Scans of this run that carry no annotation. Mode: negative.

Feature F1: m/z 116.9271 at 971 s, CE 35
```
59.0122 | 2
60.9917 | 49
72.9682 | 22
73.0280 | 15
74.9922 | 3
99.9242 | 20
116.9270 | 100
```

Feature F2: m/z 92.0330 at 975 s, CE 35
```
73.0099 | 24
75.9888 | 14
84.8967 | 9
92.0331 | 100
```

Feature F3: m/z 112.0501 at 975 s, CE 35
```
55.4480 | 5
60.3565 | 6
68.9942 | 53
91.2436 | 14
112.0502 | 100
```

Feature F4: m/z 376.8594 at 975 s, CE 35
```
60.9919 | 81
188.9382 | 23
219.0995 | 23
245.1806 | 27
282.2405 | 28
376.8595 | 100
```

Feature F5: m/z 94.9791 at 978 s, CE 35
```
76.9685 | 100
94.9791 | 62
```

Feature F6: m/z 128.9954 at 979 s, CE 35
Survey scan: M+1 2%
```
58.9924 | 83
68.9942 | 73
85.0279 | 8
128.9953 | 100
```

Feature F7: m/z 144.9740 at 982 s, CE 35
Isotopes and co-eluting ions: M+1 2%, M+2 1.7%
```
56.9944 | 100
60.9916 | 14
100.9841 | 20
```

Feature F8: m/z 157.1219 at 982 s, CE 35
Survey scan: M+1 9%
```
74.0231 | 7
90.9699 | 100
113.0593 | 6
157.1220 | 87
```

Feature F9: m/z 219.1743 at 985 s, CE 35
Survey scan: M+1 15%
```
219.0789 | 1
219.1744 | 100
219.2195 | 1
219.2594 | 1
```

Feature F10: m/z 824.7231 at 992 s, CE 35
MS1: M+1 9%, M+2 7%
```
85.9756 | 17
154.0257 | 20
259.0713 | 23
316.8664 | 20
336.7584 | 25
506.8306 | 32
612.7928 | 100
```

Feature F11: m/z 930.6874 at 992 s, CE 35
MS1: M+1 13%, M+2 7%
```
83.0344 | 30
184.0408 | 30
612.7968 | 44
718.7557 | 100
```

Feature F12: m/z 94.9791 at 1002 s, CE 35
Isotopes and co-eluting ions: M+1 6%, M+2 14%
```
76.9685 | 100
94.9791 | 67
```

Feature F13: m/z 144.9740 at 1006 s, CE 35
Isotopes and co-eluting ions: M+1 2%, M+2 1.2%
```
56.9944 | 100
60.9916 | 14
100.9841 | 17
```

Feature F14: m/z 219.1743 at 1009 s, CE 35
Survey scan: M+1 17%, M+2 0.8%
```
60.9916 | 1
219.1744 | 100
```

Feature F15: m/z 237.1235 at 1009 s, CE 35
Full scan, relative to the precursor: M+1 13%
```
59.0122 | 4
59.9748 | 3
59.9838 | 10
60.9917 | 4
62.9262 | 4
72.9682 | 49
130.9373 | 15
141.1322 | 4
166.0531 | 10
193.1335 | 20
222.9881 | 6
237.1235 | 100
```

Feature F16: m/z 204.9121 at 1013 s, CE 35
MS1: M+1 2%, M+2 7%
```
56.9944 | 69
59.9838 | 13
72.9682 | 7
114.9634 | 20
130.9374 | 3
204.9121 | 100
```

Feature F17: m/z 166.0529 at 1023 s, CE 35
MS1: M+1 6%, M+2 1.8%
```
60.9916 | 9
68.9943 | 26
79.9558 | 37
80.9635 | 3
122.0315 | 2
122.9660 | 24
140.9765 | 13
166.0529 | 100
```

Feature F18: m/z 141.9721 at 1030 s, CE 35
```
51.1200 | 26
60.9916 | 53
97.9823 | 100
```

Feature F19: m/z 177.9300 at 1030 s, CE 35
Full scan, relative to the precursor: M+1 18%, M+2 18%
```
53.4795 | 74
63.5310 | 95
86.8320 | 85
110.0722 | 100
139.8988 | 97
```

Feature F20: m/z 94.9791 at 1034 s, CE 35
```
76.9685 | 100
94.9791 | 60
```

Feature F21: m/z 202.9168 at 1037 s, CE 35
```
56.9943 | 100
59.9838 | 17
72.9683 | 11
114.9635 | 30
120.9709 | 5
130.9374 | 5
```

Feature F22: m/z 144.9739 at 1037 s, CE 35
```
56.9944 | 100
60.9916 | 14
99.0410 | 5
100.9841 | 16
```

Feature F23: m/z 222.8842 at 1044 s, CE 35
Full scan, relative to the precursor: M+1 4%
```
56.9944 | 100
59.9837 | 32
72.9682 | 38
74.9664 | 21
74.9923 | 17
82.0877 | 8
114.9635 | 25
120.9704 | 14
140.9644 | 10
156.9398 | 9
204.9121 | 19
222.8847 | 94
```

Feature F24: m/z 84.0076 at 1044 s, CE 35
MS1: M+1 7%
```
60.9919 | 83
68.7341 | 100
84.0078 | 94
```

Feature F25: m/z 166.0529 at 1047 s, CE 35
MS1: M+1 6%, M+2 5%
```
60.9916 | 2
68.9942 | 23
79.9558 | 34
80.9636 | 3
122.9661 | 5
140.9764 | 3
166.0528 | 100
```

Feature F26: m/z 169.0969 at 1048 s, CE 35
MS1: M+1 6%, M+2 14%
```
71.0124 | 8
125.0956 | 15
169.0970 | 100
```

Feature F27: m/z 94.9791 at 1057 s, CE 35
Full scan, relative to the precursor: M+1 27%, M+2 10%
```
76.9685 | 100
94.9791 | 61
```

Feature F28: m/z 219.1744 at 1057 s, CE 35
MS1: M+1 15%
```
60.9916 | 1
219.1745 | 100
```

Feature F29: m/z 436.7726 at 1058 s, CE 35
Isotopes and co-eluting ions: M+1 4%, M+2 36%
```
236.8602 | 100
```

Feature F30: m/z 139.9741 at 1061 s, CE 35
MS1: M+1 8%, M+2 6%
```
60.9916 | 62
72.9682 | 17
74.9923 | 15
78.9575 | 21
95.9842 | 100
128.8426 | 10
```

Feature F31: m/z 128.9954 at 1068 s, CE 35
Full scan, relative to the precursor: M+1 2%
```
58.9924 | 89
68.9943 | 79
74.0233 | 4
85.0278 | 9
128.9953 | 100
```

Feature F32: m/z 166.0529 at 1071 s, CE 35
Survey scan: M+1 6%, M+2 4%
```
68.9943 | 20
79.9558 | 35
80.9636 | 3
122.0315 | 1
122.9661 | 2
166.0529 | 100
```

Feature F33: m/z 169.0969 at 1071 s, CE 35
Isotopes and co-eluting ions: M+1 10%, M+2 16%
```
71.0126 | 10
125.0958 | 12
133.1432 | 6
142.1228 | 9
169.0968 | 100
```

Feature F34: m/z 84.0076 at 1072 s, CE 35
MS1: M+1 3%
```
60.9052 | 82
71.2765 | 100
```

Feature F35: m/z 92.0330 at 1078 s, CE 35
```
52.9718 | 9
54.0056 | 8
66.0390 | 9
73.0099 | 20
74.9893 | 14
92.0330 | 100
```

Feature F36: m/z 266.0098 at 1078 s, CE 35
```
60.9092 | 4
63.8393 | 5
69.3724 | 4
91.8362 | 4
166.0528 | 100
```

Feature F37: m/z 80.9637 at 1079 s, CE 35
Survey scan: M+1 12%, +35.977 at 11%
```
51.6224 | 3
78.1515 | 3
80.9637 | 100
```

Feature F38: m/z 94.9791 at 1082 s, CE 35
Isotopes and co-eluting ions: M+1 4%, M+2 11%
```
76.9685 | 100
94.9791 | 62
```

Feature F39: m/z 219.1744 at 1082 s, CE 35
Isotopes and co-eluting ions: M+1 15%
```
94.9913 | 1
219.1744 | 100
```

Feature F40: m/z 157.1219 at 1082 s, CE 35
```
74.9923 | 69
75.9928 | 11
90.9699 | 91
113.0593 | 7
157.1220 | 100
```

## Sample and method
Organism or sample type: Mus musculus
Mass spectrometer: Thermo Q Exactive Orbitrap
This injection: genotype: Akita diabetic dam; time: embryonic day 18; treatment: 13C-glucose infusion of dam for 3 hours; health: diabetic pregnancy (hyperglycemic); material: fetal brain
Data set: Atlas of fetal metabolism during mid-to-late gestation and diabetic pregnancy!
